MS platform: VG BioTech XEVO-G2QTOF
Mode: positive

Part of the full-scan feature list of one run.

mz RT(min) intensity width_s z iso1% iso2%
195.994 10.64 4.2e2 2 - - -
99.513 10.65 6.3e2 1 - - -
114.018 10.65 3.9e2 2 - - -
228.233 10.66 4.3e2 2 - - -
201.977 10.67 4.8e2 3 - - -
140.994 10.67 5.7e2 1 - - -
284.904 10.68 3.3e2 1 - - -
109.523 10.68 4.1e2 1 - - -
182.963 10.69 6.8e2 4 - - -
256.913 10.69 4.2e2 1 - - -
110.521 10.70 3.6e2 1 - - -
182.984 10.71 4.0e2 1 - - -
144.983 10.71 3.5e2 2 - - -
284.914 10.72 5.4e2 1 - - -
158.962 10.72 4.9e2 2 - - -
89.507 10.72 4.8e2 3 - - -
335.256 10.72 4.7e2 1 - - -
110.522 10.74 3.4e2 1 - - -
284.913 10.75 4.9e2 1 - - -
141.959 10.76 3.5e2 3 - - -
90.502 10.76 5.6e2 1 - - -
102.130 10.76 4.6e2 1 - - -
353.277 10.76 3.4e2 1 - - -
89.507 10.76 4.7e2 2 - - -
186.981 10.76 4.2e2 1 - - -
158.963 10.76 4.5e2 3 - - -
223.991 10.76 7.6e2 1 - - -
551.503 10.77 3.7e2 1 - - -
186.983 10.77 4.9e2 4 - - -
91.505 10.78 6.2e2 3 - - -
284.910 10.78 5.3e2 1 - - -
141.982 10.79 5.5e2 1 - - -
116.072 10.79 4.7e2 2 - - -
182.985 10.79 4.4e2 2 - - -
186.987 10.79 3.4e2 1 - - -
160.983 10.79 3.4e2 0 - - -
171.151 10.79 5.9e2 2 - - -
131.535 10.80 4.1e2 1 - - -
158.961 10.80 3.5e2 1 - - -
284.914 10.80 3.4e2 2 - - -
89.507 10.81 4.7e2 3 - - -
577.511 10.81 3.4e2 2 - - -
158.964 10.81 4.0e2 4 - - -
279.093 10.82 3.6e2 3 - - -
113.015 10.83 3.3e2 2 - - -
184.989 10.83 4.1e2 1 - - -
223.988 10.83 5.5e2 1 - - -
354.277 10.83 3.6e2 1 - - -
577.519 10.83 3.4e2 1 - - -
243.212 10.85 5.2e2 2 - - -
335.264 10.85 4.7e2 0 - - -
111.524 10.85 4.3e2 1 - - -
309.206 10.85 3.4e2 1 - - -
335.260 10.85 4.3e2 1 - - -
90.504 10.86 3.7e2 1 - - -
575.500 10.86 4.3e2 1 - - -
338.270 10.88 5.9e2 1 - - -
182.963 10.88 4.7e2 3 - - -
90.504 10.88 4.2e2 1 - - -
366.299 10.89 7.5e2 1 - - -
111.523 10.89 5.7e2 1 - - -
89.507 10.89 4.0e2 2 - - -
171.153 10.89 7.0e2 1 - - -
171.137 10.89 5.9e2 3 - - -
524.373 10.89 3.6e2 3 - - -
113.017 10.90 4.2e2 1 - - -
329.163 10.91 8.3e2 3 1 14 -
376.288 10.91 4.9e2 3 - - -
207.161 10.93 7.4e2 3 1 21 -
279.159 10.93 5.7e2 6 - - -
283.263 10.93 5.5e2 3 - - -
254.248 10.93 4.2e2 2 - - -
219.178 10.93 3.4e2 3 - - -
251.186 10.93 5.4e2 2 - - -
465.380 10.93 4.6e2 2 - - -
133.081 10.93 3.7e2 2 - - -
198.185 10.93 3.6e2 3 - - -
392.279 10.93 3.5e2 3 - - -
242.250 10.94 3.7e2 2 - - -
207.159 10.94 8.7e2 1 - - -
482.408 10.94 4.8e2 1 - - -
391.287 10.94 4.3e2 1 - - -
175.150 10.94 3.5e2 3 - - -
510.434 10.94 4.2e2 1 - - -
381.244 10.94 4.7e2 3 - - -
267.265 10.94 4.2e2 1 - - -
633.414 10.94 3.9e2 5 - - -
199.170 10.94 5.1e2 1 - - -
251.189 10.94 4.7e2 1 - - -
339.345 10.94 3.5e2 5 - - -
482.400 10.94 5.1e2 1 - - -
438.385 10.94 3.4e2 3 - - -
228.236 10.95 5.3e2 1 - - -
228.197 10.95 4.7e2 4 - - -
187.127 10.95 7.8e2 4 - - -
124.088 10.95 4.0e2 2 - - -
174.128 10.95 5.1e2 2 - - -
616.404 10.95 3.5e2 1 - - -
377.328 10.96 8.2e2 2 - - -
251.186 10.96 6.0e2 1 - - -
199.180 10.96 5.5e2 2 - - -
339.350 10.96 3.9e2 2 - - -
157.133 10.96 5.0e2 5 - - -
354.284 10.96 4.6e2 2 - - -
279.163 10.96 4.5e2 1 - - -
428.340 10.96 4.6e2 1 - - -
102.092 10.97 5.0e2 1 - - -
199.170 10.97 4.0e2 1 - - -
149.931 10.97 8.4e2 7 - - -
600.456 10.97 6.7e2 1 - - -
600.473 10.97 5.5e2 2 - - -
174.131 10.97 4.1e2 1 - - -
133.080 10.97 3.8e2 2 - - -
188.958 10.98 6.9e2 4 - - -
251.184 10.98 6.5e2 1 - - -
607.264 10.98 5.8e2 1 - - -
156.138 10.98 4.7e2 2 - - -
114.092 10.98 8.8e2 8 - - -
614.492 10.98 6.0e2 1 - - -
195.129 10.98 5.2e2 1 - - -
584.471 10.98 4.7e2 1 - - -
170.156 10.98 4.2e2 1 - - -
109.102 10.98 3.6e2 2 - - -
150.027 10.98 3.4e2 5 - - -
149.133 10.98 5.8e2 1 - - -
283.265 10.98 5.4e2 1 - - -
394.360 10.98 4.8e2 1 - - -
554.467 10.98 4.2e2 1 - - -
600.465 10.98 4.0e2 0 - - -
417.282 10.98 3.5e2 1 - - -
570.446 10.98 8.8e2 1 - - -
633.409 10.98 4.6e2 1 - - -
133.101 10.98 4.5e2 1 - - -
571.462 10.98 3.8e2 2 - - -
495.390 10.98 3.7e2 2 - - -
197.122 10.98 3.4e2 1 - - -
282.275 10.98 8.5e2 1 - - -
557.448 10.98 4.4e2 1 - - -
182.191 10.98 4.2e2 2 - - -
198.186 10.98 8.0e2 2 - - -
661.407 10.98 7.6e2 2 - - -
184.171 10.98 5.7e2 2 - - -
465.380 10.98 4.4e2 3 - - -
165.164 10.98 3.6e2 1 - - -
509.409 10.98 3.5e2 2 - - -
142.122 10.98 3.5e2 1 - - -
88.077 10.98 3.4e2 1 - - -
85.077 10.99 7.1e2 6 - - -
598.488 10.99 5.5e2 0 - - -
317.210 10.99 5.2e2 2 1 31 -
601.420 10.99 4.3e2 1 - - -
195.138 10.99 4.1e2 2 - - -
427.246 10.99 3.6e2 1 - - -
167.109 10.99 7.3e2 1 1 16 -
289.179 10.99 4.3e2 1 - - -
233.152 10.99 3.8e2 1 - - -
382.245 10.99 8.0e2 2 - - -
167.106 10.99 5.3e2 1 - - -
633.420 10.99 4.9e2 2 - - -
527.432 10.99 4.3e2 1 - - -
179.065 10.99 3.8e2 1 - - -
497.433 10.99 3.4e2 1 - - -
554.467 10.99 7.4e2 1 - - -
125.061 10.99 6.2e2 1 - - -
417.278 10.99 4.9e2 1 - - -
662.417 10.99 4.5e2 1 - - -
199.180 10.99 4.3e2 2 - - -
443.241 10.99 4.3e2 1 - - -
242.249 10.99 4.0e2 1 - - -
221.153 10.99 3.6e2 1 - - -
540.447 11.00 7.6e2 1 - - -
197.118 11.00 7.2e2 1 - - -
195.124 11.00 4.7e2 2 - - -
237.149 11.00 4.6e2 1 - - -
354.284 11.00 4.1e2 2 - - -
139.123 11.00 6.2e2 5 - - -
391.279 11.00 4.2e2 1 - - -
315.196 11.00 8.2e2 2 - - -
282.282 11.00 6.4e2 1 - - -
380.332 11.00 3.9e2 1 - - -
407.259 11.00 7.4e2 3 - - -
570.466 11.00 6.2e2 1 1 44 -
378.353 11.00 4.1e2 2 - - -
142.098 11.00 4.1e2 1 - - -
394.351 11.00 8.3e2 0 - - -
380.338 11.00 6.5e2 2 1 40 -
527.438 11.00 5.8e2 2 - - -
275.259 11.00 5.1e2 1 - - -
631.396 11.00 4.1e2 2 - - -
382.316 11.01 7.2e2 9 - - -
445.120 11.01 7.0e2 1 1 44 -
616.400 11.01 5.7e2 1 - - -
617.421 11.01 5.5e2 1 - - -
297.082 11.01 4.4e2 1 - - -
378.333 11.01 4.2e2 1 - - -
188.958 11.01 6.9e2 5 - - -
339.344 11.01 4.5e2 2 - - -
391.283 11.01 6.3e2 1 - - -
467.419 11.01 4.4e2 1 - - -
151.097 11.01 6.5e2 1 - - -
